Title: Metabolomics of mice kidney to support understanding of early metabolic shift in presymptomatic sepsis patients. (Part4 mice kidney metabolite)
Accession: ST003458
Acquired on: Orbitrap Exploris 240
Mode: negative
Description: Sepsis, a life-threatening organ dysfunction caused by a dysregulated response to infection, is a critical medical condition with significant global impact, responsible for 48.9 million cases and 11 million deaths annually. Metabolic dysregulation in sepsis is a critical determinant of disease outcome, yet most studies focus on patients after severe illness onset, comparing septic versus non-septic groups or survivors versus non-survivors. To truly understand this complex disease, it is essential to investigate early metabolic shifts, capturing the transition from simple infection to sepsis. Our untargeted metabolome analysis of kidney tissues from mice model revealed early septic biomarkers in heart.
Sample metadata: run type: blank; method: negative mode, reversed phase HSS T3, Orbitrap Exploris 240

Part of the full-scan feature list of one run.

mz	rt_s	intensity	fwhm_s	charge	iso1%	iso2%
117.929	347	2.4e4	31	-	-	-
145.923	347	2.4e4	14	-	-	-
143.884	348	5.7e4	50	-	-	-
228.908	348	3.0e4	12	-	-	-
654.720	348	2.7e4	34	-	-	-
466.793	349	3.2e4	39	-	-	-
321.872	350	2.7e4	6	-	-	-
293.885	352	1.1e5	21	-	-	-
242.887	352	7.5e4	21	-	-	-
226.900	352	5.9e4	21	-	-	-
121.904	352	5.1e4	4	-	-	-
177.845	352	2.8e4	61	-	-	-
159.860	352	2.5e4	78	-	-	-
157.863	353	3.7e4	39	-	-	-
455.787	353	2.9e4	35	-	-	-
298.835	355	3.7e4	10	-	-	-
158.847	355	3.2e4	9	-	-	-
228.908	357	2.4e4	13	-	-	-
119.908	358	1.2e5	5	-	-	-
220.909	358	3.2e4	25	-	-	-
505.801	358	2.5e4	34	-	-	-
244.884	358	2.4e4	15	-	-	-
216.871	359	3.9e4	29	-	-	-
361.999	360	4.5e4	3	-	-	-
217.851	360	3.0e4	70	-	-	-
227.104	360	9.3e4	2	-	-	-
316.801	360	8.4e4	4	-	-	-
267.848	360	5.4e4	59	-	-	-
210.885	360	4.7e4	15	-	-	-
199.805	362	9.4e4	57	-	-	-
102.934	362	5.7e4	33	-	-	-
153.869	362	3.0e4	9	-	-	-
165.894	362	2.4e4	8	-	-	-
123.878	362	9.8e4	102	-	-	-
142.914	362	7.0e4	6	-	-	-
285.853	362	6.5e4	26	-	-	-
122.894	362	5.7e4	37	-	-	-
295.882	362	4.0e4	17	-	-	-
273.827	362	3.5e4	22	-	-	-
275.824	362	3.1e4	15	-	-	-
222.950	362	2.7e4	5	-	-	-
257.857	362	2.5e4	48	-	-	-
126.874	363	4.4e4	82	-	-	-
265.851	365	8.5e4	74	-	-	-
171.012	365	7.1e4	4	-	-	-
223.840	366	4.3e4	67	-	-	-
371.995	367	2.6e4	3	-	-	-
230.874	367	2.6e4	57	-	-	-
94.917	369	2.5e4	22	-	-	-
191.855	369	2.7e4	58	-	-	-
159.887	369	2.6e4	90	-	-	-
153.900	371	1.1e5	81	-	-	-
238.858	371	8.9e4	46	-	-	-
145.051	371	4.2e4	5	-	-	-
240.855	371	6.7e4	25	-	-	-
210.867	371	5.7e4	14	-	-	-
143.865	371	4.0e4	17	-	-	-
243.033	371	3.4e4	3	-	-	-
174.829	372	4.8e4	59	-	-	-
262.858	372	2.8e4	104	-	-	-
277.877	373	2.5e4	59	-	-	-
172.830	373	1.1e5	60	-	-	-
141.868	373	5.3e4	72	-	-	-
187.842	373	4.0e4	21	-	-	-
174.865	373	3.8e4	77	-	-	-
147.942	373	2.4e4	58	-	-	-
242.852	374	6.1e4	73	-	-	-
252.830	375	3.1e4	65	-	-	-
165.844	376	1.0e5	80	-	-	-
200.851	376	2.8e4	42	-	-	-
248.849	376	2.5e4	71	-	-	-
232.859	377	3.2e4	24	-	-	-
227.901	377	2.9e4	64	-	-	-
124.891	377	2.7e4	19	-	-	-
301.914	378	3.6e4	3	-	-	-
280.825	378	3.4e4	59	-	-	-
291.885	378	3.1e4	6	-	-	-
311.943	378	3.3e4	3	-	-	-
265.877	379	3.3e4	49	-	-	-
146.935	380	2.9e4	21	-	-	-
181.853	380	2.5e4	4	-	-	-
203.844	380	4.7e4	21	-	-	-
500.784	380	2.5e4	23	-	-	-
165.019	381	6.2e4	4	-	-	-
121.030	381	3.5e4	6	-	-	-
297.827	382	6.2e4	112	-	-	-
220.845	382	3.1e4	30	-	-	-
466.817	383	5.0e4	96	-	-	-
263.853	383	2.8e4	55	-	-	-
211.831	384	3.1e4	43	-	-	-
330.827	385	2.8e4	50	-	-	-
340.836	386	3.1e4	30	-	-	-
269.838	387	3.4e4	62	-	-	-
279.905	387	1.2e5	76	-	-	-
185.875	387	7.8e4	60	-	-	-
213.964	387	6.6e4	4	-	-	-
191.860	387	6.3e4	45	-	-	-
269.877	387	5.3e4	31	-	-	-
219.951	387	4.2e4	5	-	-	-
281.902	387	4.1e4	58	-	-	-
216.870	387	3.5e4	27	-	-	-
271.874	387	3.2e4	56	-	-	-
165.894	387	2.6e4	13	-	-	-
173.876	388	3.1e4	92	-	-	-
269.975	389	6.3e4	4	-	-	-
305.952	389	3.9e4	4	-	-	-
271.972	389	2.5e4	4	-	-	-
197.890	389	1.2e5	83	-	-	-
191.843	390	4.8e4	54	-	-	-
271.166	390	4.6e4	4	-	-	-
274.960	390	2.8e4	98	-	-	-
257.049	391	4.8e4	3	-	-	-
278.829	391	3.7e4	50	-	-	-
218.817	392	5.2e4	60	-	-	-
159.855	392	2.7e4	34	-	-	-
184.879	392	2.5e4	35	-	-	-
120.908	392	2.4e4	21	-	-	-
785.898	393	7.3e4	3	-	-	-
180.879	393	3.4e4	70	-	-	-
271.835	393	3.4e4	42	-	-	-
195.837	393	3.3e4	32	-	-	-
193.857	393	6.0e4	51	-	-	-
318.798	393	5.7e4	52	-	-	-
193.839	394	6.4e4	55	-	-	-
159.879	394	2.9e4	72	-	-	-
199.887	395	4.8e4	48	-	-	-
130.875	395	3.2e4	52	-	-	-
293.897	395	2.5e4	9	-	-	-
223.902	396	7.6e4	30	-	-	-
303.926	396	3.4e4	11	-	-	-
220.814	397	5.0e4	58	-	-	-
232.840	398	3.2e4	56	-	-	-
218.868	398	2.9e4	60	-	-	-
178.880	398	7.1e4	56	-	-	-
222.985	398	2.4e4	25	-	-	-
102.934	399	5.4e4	16	-	-	-
136.872	399	4.6e4	52	-	-	-
171.879	400	4.8e4	58	-	-	-
159.066	400	3.8e4	5	-	-	-
159.869	401	5.3e4	32	-	-	-
134.875	401	4.2e4	53	-	-	-
224.909	401	3.5e4	16	-	-	-
464.803	401	2.6e4	22	-	-	-
195.904	402	3.1e4	41	-	-	-
281.863	402	2.8e4	42	-	-	-
94.917	403	2.9e4	8	-	-	-
237.855	403	2.6e4	40	-	-	-
256.867	404	4.1e4	42	-	-	-
128.871	404	2.7e4	61	-	-	-
121.030	404	1.0e5	3	-	-	-
466.748	404	2.4e4	5	-	-	-
235.858	405	9.9e4	71	-	-	-
207.012	405	5.8e4	3	-	-	-
159.897	406	8.3e4	64	-	-	-
168.989	406	3.4e4	10	-	-	-
128.035	406	2.6e4	23	-	-	-
205.883	407	3.1e4	55	-	-	-
176.979	407	2.8e4	85	-	-	-
88.933	407	2.4e4	20	-	-	-
146.961	408	9.7e4	132	-	-	-
240.872	408	7.8e4	102	-	-	-
214.867	408	1.0e5	62	-	-	-
184.856	408	6.1e4	46	-	-	-
216.864	408	5.4e4	58	-	-	-
176.875	408	4.2e4	10	-	-	-
186.853	408	4.2e4	44	-	-	-
200.859	408	3.9e4	5	-	-	-
136.892	408	2.6e4	12	-	-	-
222.901	408	2.5e4	29	-	-	-
271.065	409	5.1e4	3	-	-	-
367.013	410	4.0e4	3	-	-	-
236.979	410	9.0e4	4	-	-	-
279.866	410	3.7e4	37	-	-	-
241.914	411	4.7e4	6	-	-	-
195.855	411	3.4e4	29	-	-	-
175.942	411	2.9e4	18	-	-	-
147.947	411	2.8e4	20	-	-	-
209.923	412	3.0e4	26	-	-	-
244.849	412	2.5e4	63	-	-	-
174.926	412	2.4e4	21	-	-	-
102.934	413	4.8e4	5	-	-	-
147.942	413	2.7e4	38	-	-	-
155.897	413	4.1e4	29	-	-	-
294.841	413	2.9e4	3	-	-	-
289.141	414	1.2e5	3	-	-	-
357.128	414	8.2e4	3	-	-	-
243.135	414	7.7e4	3	-	-	-
250.884	414	4.8e4	44	-	-	-
339.807	414	4.6e4	25	-	-	-
198.113	414	2.8e4	3	-	-	-
353.849	414	3.0e4	40	-	-	-
667.704	415	2.5e4	5	-	-	-
294.880	416	2.8e4	83	-	-	-
138.907	416	1.0e5	132	-	-	-
308.864	416	5.8e4	27	-	-	-
384.175	417	6.8e4	3	-	-	-
554.720	417	6.2e4	117	-	-	-
131.071	417	2.8e4	65	-	-	-
210.950	417	2.4e4	19	-	-	-
514.325	418	6.4e4	3	-	-	-
556.720	418	4.0e4	48	-	-	-
103.977	418	2.8e4	57	-	-	-
171.066	419	9.0e4	3	-	-	-
102.934	419	5.3e4	5	-	-	-
152.978	419	4.9e4	50	-	-	-
154.974	419	3.5e4	89	-	-	-
410.812	419	2.8e4	23	-	-	-
199.043	420	5.2e4	3	-	-	-
106.944	420	2.7e4	13	-	-	-
237.931	420	2.5e4	67	-	-	-
318.192	420	2.5e4	3	-	-	-
378.845	420	2.4e4	30	-	-	-
466.796	420	2.4e4	12	-	-	-
276.874	420	2.4e4	8	-	-	-
180.989	421	7.4e4	5	-	-	-
394.903	421	4.1e4	4	-	-	-
128.035	421	2.5e4	15	-	-	-
199.851	421	2.5e4	56	-	-	-
206.855	421	6.2e4	9	-	-	-
102.934	421	5.0e4	4	-	-	-
252.881	421	3.1e4	54	-	-	-
248.887	422	1.2e5	165	-	-	-
243.124	422	4.2e4	3	-	-	-
237.873	422	3.3e4	23	-	-	-
137.024	422	3.2e4	4	-	-	-
334.036	422	3.7e4	3	-	-	-
517.779	422	2.7e4	104	-	-	-
100.953	422	2.5e4	7	-	-	-
182.989	423	7.8e4	7	-	-	-
270.971	423	4.6e4	40	-	-	-
324.835	423	4.5e4	8	-	-	-
324.007	423	4.2e4	3	-	-	-
157.087	423	3.9e4	3	-	-	-
228.908	423	3.1e4	43	-	-	-
165.933	423	2.5e4	20	-	-	-
195.874	424	8.4e4	29	-	-	-
285.080	424	6.2e4	3	-	-	-
204.897	424	4.0e4	25	-	-	-
514.324	424	3.8e4	3	-	-	-
458.862	424	2.6e4	11	-	-	-
269.838	424	2.5e4	14	-	-	-
220.896	424	6.2e4	23	-	-	-
289.895	424	3.6e4	46	-	-	-
230.986	425	8.6e4	2	-	-	-
257.906	425	2.4e4	50	-	-	-
223.901	426	6.4e4	10	-	-	-
261.864	426	3.0e4	57	-	-	-
195.904	426	2.7e4	18	-	-	-
573.788	426	2.6e4	12	-	-	-
261.134	426	8.2e4	3	-	-	-
227.092	426	5.0e4	3	-	-	-
608.735	426	3.3e4	18	-	-	-
524.775	426	3.2e4	85	-	-	-
247.902	426	3.0e4	33	-	-	-
209.923	426	2.9e4	17	-	-	-
136.984	426	2.8e4	73	-	-	-
226.892	427	7.7e4	61	-	-	-
394.817	427	3.0e4	80	-	-	-
536.805	427	2.6e4	65	-	-	-
205.014	428	3.5e4	19	-	-	-
214.880	428	3.2e4	25	-	-	-
161.894	428	2.9e4	62	-	-	-
213.015	428	2.7e4	4	-	-	-
134.915	428	2.7e4	13	-	-	-
452.849	428	2.5e4	8	-	-	-
327.831	429	4.2e4	63	-	-	-
129.056	429	2.5e4	30	-	-	-
151.884	430	6.4e4	21	-	-	-
179.903	430	2.7e4	62	-	-	-
172.894	430	3.0e4	25	-	-	-
247.877	430	2.4e4	6	-	-	-
430.020	431	3.0e4	5	-	-	-
226.978	431	2.9e4	3	-	-	-
176.906	431	2.6e4	8	-	-	-
219.951	432	4.5e4	9	-	-	-
165.894	432	3.3e4	38	-	-	-
330.827	432	2.5e4	25	-	-	-
178.904	432	3.6e4	76	-	-	-
88.933	432	3.0e4	15	-	-	-
611.717	432	2.7e4	4	-	-	-
204.018	432	2.7e4	27	-	-	-
384.861	433	7.4e4	22	-	-	-
93.909	433	3.1e4	28	-	-	-
180.919	433	2.9e4	5	-	-	-
667.703	433	2.6e4	9	-	-	-
203.074	433	2.5e4	6	-	-	-
230.986	434	4.9e4	5	-	-	-
586.817	434	3.2e4	36	-	-	-
302.874	434	3.0e4	37	-	-	-
294.982	434	2.8e4	3	-	-	-
183.005	434	1.2e5	3	-	-	-
211.098	434	1.1e5	4	-	-	-
167.108	434	4.2e4	3	-	-	-
604.792	434	2.9e4	30	-	-	-
249.032	435	5.2e4	3	-	-	-
121.029	435	3.5e4	15	-	-	-
301.932	436	7.8e4	3	-	-	-
223.901	436	6.4e4	11	-	-	-
241.914	436	4.6e4	7	-	-	-
322.941	436	4.1e4	3	-	-	-
305.013	436	3.0e4	3	-	-	-
176.875	436	2.9e4	5	-	-	-
243.124	436	2.6e4	9	-	-	-
270.020	436	1.1e5	2	-	-	-
321.991	436	7.4e4	3	-	-	-
299.096	436	6.1e4	3	-	-	-
287.022	436	5.4e4	3	-	-	-
496.790	436	2.8e4	8	-	-	-
136.892	436	2.5e4	8	-	-	-
125.097	437	8.3e4	3	-	-	-
209.080	437	7.0e4	3	-	-	-
339.956	437	6.8e4	3	-	-	-
155.071	438	4.3e4	3	-	-	-
386.860	438	3.1e4	55	-	-	-
277.908	438	3.0e4	6	-	-	-
255.070	438	4.6e4	3	-	-	-
362.031	439	8.6e4	3	-	-	-
327.994	439	7.2e4	3	-	-	-
223.902	439	5.0e4	21	-	-	-
340.019	439	4.4e4	3	-	-	-
329.991	439	4.1e4	3	-	-	-
519.779	439	2.8e4	5	-	-	-
351.000	439	2.4e4	3	-	-	-
271.166	440	3.4e4	4	-	-	-
690.694	440	2.9e4	54	-	-	-
145.087	440	4.9e4	3	-	-	-
303.145	441	3.7e4	3	-	-	-
511.818	441	2.8e4	20	-	-	-
180.879	441	2.6e4	5	-	-	-
333.865	442	2.4e4	4	-	-	-
318.872	442	3.4e4	62	-	-	-
112.980	442	2.7e4	36	-	-	-
357.196	443	1.2e5	3	-	-	-
255.062	443	9.8e4	3	-	-	-
102.957	443	4.6e4	62	-	-	-
185.082	444	7.7e4	3	-	-	-
271.119	444	2.6e4	5	-	-	-
228.908	446	2.6e4	10	-	-	-
313.111	447	2.7e4	4	-	-	-
299.026	448	5.0e4	4	-	-	-
84.991	448	4.0e4	102	-	-	-
403.197	448	2.4e4	3	-	-	-
159.103	449	3.3e4	3	-	-	-
474.781	450	3.2e4	65	-	-	-
168.103	450	7.1e4	3	-	-	-
316.875	451	6.8e4	113	-	-	-
185.118	452	8.7e4	3	-	-	-
294.065	452	6.1e4	3	-	-	-
188.951	453	8.8e4	3	-	-	-
144.962	453	5.6e4	3	-	-	-
557.813	454	2.8e4	18	-	-	-
388.890	454	2.4e4	26	-	-	-
417.213	454	6.6e4	4	-	-	-
205.035	454	2.8e4	22	-	-	-
345.155	455	8.7e4	3	-	-	-
152.035	455	7.6e4	3	-	-	-
287.150	455	6.0e4	3	-	-	-
201.867	456	3.0e4	15	-	-	-
403.849	456	2.5e4	22	-	-	-
159.103	456	3.8e4	3	-	-	-
251.096	457	2.7e4	3	-	-	-
221.082	458	8.1e4	3	-	-	-
101.981	458	4.9e4	51	-	-	-
239.129	458	3.4e4	7	-	-	-
541.824	458	3.0e4	36	-	-	-
159.869	458	2.6e4	4	-	-	-
114.990	458	2.4e4	18	-	-	-
197.963	459	1.2e5	97	-	-	-
660.824	459	2.8e4	37	-	-	-
241.145	459	2.8e4	5	-	-	-
532.790	459	2.4e4	9	-	-	-
738.767	460	2.6e4	20	-	-	-
413.191	460	8.4e4	3	-	-	-
452.923	460	5.2e4	81	-	-	-
390.872	460	2.5e4	21	-	-	-
384.935	461	6.4e4	64	-	-	-
329.085	462	8.0e4	3	-	-	-
171.947	462	6.8e4	66	-	-	-
143.932	462	2.8e4	9	-	-	-
385.163	462	4.9e4	17	-	-	-
519.778	462	3.7e4	27	-	-	-
130.984	462	3.6e4	50	-	-	-
371.104	463	1.1e5	3	-	-	-
226.966	463	9.0e4	79	-	-	-
173.118	463	7.2e4	6	-	-	-
342.101	463	5.7e4	4	-	-	-
669.749	463	3.6e4	28	-	-	-
357.922	463	2.7e4	11	-	-	-
293.177	463	2.6e4	16	-	-	-
69.999	463	2.4e4	14	-	-	-
133.907	464	7.7e4	27	-	-	-
530.792	464	4.1e4	58	-	-	-
214.926	464	3.0e4	91	-	-	-
417.850	464	2.6e4	16	-	-	-
374.132	464	2.9e4	8	-	-	-
114.949	464	2.8e4	15	-	-	-
793.690	464	2.4e4	15	-	-	-
416.207	465	9.7e4	3	-	-	-
348.220	465	5.7e4	3	-	-	-
460.214	465	2.8e4	3	-	-	-
